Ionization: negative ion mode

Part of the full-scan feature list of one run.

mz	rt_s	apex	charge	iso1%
197.047	172	4.6e1	-	-
546.080	172	2.1e1	-	-
1491.225	172	6.8e1	-	-
480.561	172	5.8e1	-	-
960.201	172	5.6e1	-	-
548.053	172	5.3e1	-	-
1002.256	172	4.6e1	-	-
575.014	172	4.1e1	-	-
983.149	172	3.0e1	-	-
573.006	172	3.0e1	-	-
345.917	172	1.9e1	-	-
531.003	173	6.1e1	-	-
1489.214	173	5.5e1	-	-
549.008	173	5.2e1	-	-
353.101	173	3.7e1	-	-
226.877	173	2.4e1	-	-
476.075	173	2.3e1	-	-
399.997	173	1.3e1	-	-
520.063	173	4.7e1	-	-
580.025	173	4.3e1	-	-
353.105	173	3.5e1	-	-
152.898	173	2.6e1	-	-
693.945	173	1.9e1	-	-
115.924	173	9.1e0	-	-
446.082	174	3.5e1	-	-
134.988	175	1.0e1	-	-
223.065	175	4.3e1	-	-
162.989	176	1.3e1	-	-
275.117	176	1.1e1	-	-
708.194	176	2.2e1	-	-
102.951	176	1.9e1	-	-
412.040	177	3.6e1	-	-
447.118	177	5.7e1	-	-
137.011	178	4.9e1	-	-
485.983	179	5.4e1	-	-
183.018	179	2.0e1	-	-
811.092	179	7.0e1	-	-
259.015	179	3.5e1	-	-
486.973	179	3.3e1	-	-
152.898	179	2.9e1	-	-
